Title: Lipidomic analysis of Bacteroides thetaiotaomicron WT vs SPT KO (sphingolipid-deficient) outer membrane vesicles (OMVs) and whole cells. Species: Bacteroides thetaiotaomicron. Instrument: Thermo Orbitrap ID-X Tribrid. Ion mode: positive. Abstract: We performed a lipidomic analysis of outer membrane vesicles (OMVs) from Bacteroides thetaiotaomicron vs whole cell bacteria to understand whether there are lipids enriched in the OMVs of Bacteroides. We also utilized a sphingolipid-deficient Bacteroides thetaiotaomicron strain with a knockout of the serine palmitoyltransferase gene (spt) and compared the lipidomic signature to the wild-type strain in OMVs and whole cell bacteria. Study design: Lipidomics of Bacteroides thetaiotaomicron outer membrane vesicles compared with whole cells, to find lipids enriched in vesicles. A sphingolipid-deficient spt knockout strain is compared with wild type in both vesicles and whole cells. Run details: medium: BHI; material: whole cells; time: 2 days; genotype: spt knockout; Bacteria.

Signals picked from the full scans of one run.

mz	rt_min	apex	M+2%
523.472	8.79	8.5e6	6
299.258	8.79	5.6e6	2
981.773	8.79	1.2e6	23
579.439	8.79	9.5e5	5
754.620	8.80	7.8e5	13
313.274	8.80	6.6e5	-
285.242	8.84	4.8e5	-
637.480	8.85	4.8e5	9
625.480	8.90	4.0e5	10
596.525	8.90	6.6e5	8
780.635	8.92	9.6e5	14
718.539	8.92	7.5e5	12
706.538	8.95	6.6e6	9
728.520	8.95	5.4e5	10
589.481	8.99	5.9e5	10
593.454	9.02	9.4e5	5
577.480	9.03	2.3e7	8
572.525	9.03	2.3e7	8
1131.972	9.03	1.2e7	31
537.488	9.03	8.1e6	7
313.274	9.03	3.7e6	1
299.258	9.03	3.4e6	2
555.499	9.03	1.6e6	8
639.451	9.03	3.9e5	9
995.789	9.03	1.2e6	24
610.184	9.04	9.5e5	34
720.554	9.12	1.5e6	9
639.496	9.13	6.2e5	9
615.496	9.13	5.7e5	9
565.567	9.17	3.7e5	8
603.496	9.18	4.2e5	9
591.496	9.21	1.1e7	7
551.504	9.21	2.0e6	7
1160.003	9.21	1.2e6	30
299.258	9.21	9.2e5	-
607.470	9.21	3.6e5	6
548.504	9.22	3.9e7	8
553.459	9.22	1.5e7	7
475.415	9.22	8.1e6	6
586.541	9.22	7.9e6	8
419.352	9.22	3.3e6	3
1121.966	9.22	2.9e6	27
569.433	9.22	1.5e6	6
531.477	9.22	1.4e6	8
327.289	9.22	1.1e6	-
1083.929	9.22	5.7e5	26
971.768	9.22	5.7e5	27
1009.805	9.22	5.3e5	17
569.514	9.22	5.2e5	9
589.531	9.22	4.9e5	9
663.454	9.26	2.1e7	11
680.481	9.26	5.0e6	11
721.507	9.26	1.1e6	11
1253.943	9.26	9.2e5	33
1215.906	9.26	4.6e5	43
685.436	9.27	5.7e6	10
1342.927	9.27	5.3e5	48
618.390	9.35	4.0e5	-
617.388	9.38	9.4e5	-
617.512	9.42	5.8e5	10
605.512	9.47	4.5e6	8
600.556	9.47	1.7e6	8
565.519	9.47	4.4e5	9
684.203	9.63	1.0e6	39
619.527	9.63	1.2e6	9
614.572	9.63	3.6e5	11
679.431	9.67	6.3e5	10
701.413	9.67	5.7e5	9
647.459	10.05	5.3e6	10
669.441	10.05	9.2e5	10
685.415	10.05	4.4e5	13
758.222	10.18	8.2e5	45
832.241	10.69	5.2e5	-
833.242	10.69	4.6e5	39
877.684	10.81	3.8e5	24
896.738	10.86	3.7e5	22
330.337	10.99	5.7e5	-
906.260	11.16	4.8e5	72
807.605	11.52	8.3e5	18
802.650	11.52	4.6e5	19
980.279	11.61	4.7e5	82
861.652	11.91	1.3e6	21
856.697	11.91	7.3e5	19
1215.910	11.96	3.6e5	-
1054.297	12.08	4.1e5	89
214.918	12.09	7.2e5	-
875.668	12.10	1.9e7	22
870.713	12.10	1.5e7	22
891.642	12.10	1.1e6	23
854.692	12.10	6.2e5	14
853.686	12.10	5.0e5	-
214.918	12.19	7.7e5	-
1229.926	12.24	4.8e5	33
885.789	12.50	3.5e5	23
929.715	12.54	6.6e5	30
924.760	12.54	3.7e5	26
1243.942	12.58	4.2e5	-
943.730	12.78	1.3e7	26
938.775	12.78	9.0e6	27
959.704	12.78	7.9e5	26
922.755	12.78	3.6e5	23
242.949	13.12	1.1e6	-
310.936	13.13	7.6e5	-
386.864	13.26	3.6e5	-
378.924	13.32	4.3e5	-
316.321	13.34	1.8e6	-
260.959	13.40	5.2e5	-
317.324	13.41	3.6e5	-
372.907	13.45	8.8e5	-
442.301	13.46	1.6e6	-
494.866	13.48	7.6e5	-
508.882	13.50	4.1e5	-
288.290	13.53	4.7e6	-
296.921	13.53	1.4e6	-
426.879	13.53	1.4e6	-
412.863	13.53	1.0e6	-
455.313	13.53	4.4e5	-
624.824	13.53	4.2e5	-
480.850	13.55	8.0e5	-
246.944	13.55	6.7e5	-
542.821	13.55	5.6e5	-
228.933	13.56	2.4e6	-
344.876	13.56	1.0e6	-
440.894	13.56	8.0e5	-
214.918	13.56	1.8e6	-
556.837	13.56	6.1e5	-
610.808	13.56	4.8e5	-
474.834	13.57	7.9e5	-
502.865	13.57	5.1e5	-
432.896	13.57	3.8e5	-
570.852	13.58	3.9e5	-
350.893	13.58	9.2e5	-
1011.793	13.58	6.3e5	26
358.891	13.60	1.4e6	-
282.905	13.60	1.0e6	-
364.908	13.60	9.0e5	-
488.849	13.60	9.0e5	-
441.298	13.62	5.6e6	-
288.922	13.63	9.9e5	-
548.838	13.67	4.0e5	-
418.880	13.74	4.9e5	-
214.918	14.18	4.9e5	-
246.944	14.24	4.2e5	-
214.918	14.25	9.0e5	-
344.876	14.25	7.3e5	-
488.849	14.26	8.0e5	4
358.891	14.27	1.1e6	-
372.907	14.27	7.2e5	4
474.834	14.27	6.9e5	-
228.933	14.27	1.6e6	-
242.949	14.27	9.3e5	-
502.865	14.28	4.8e5	-
448.834	14.29	3.6e5	-
462.850	14.29	4.2e5	-
332.892	14.31	4.3e5	-
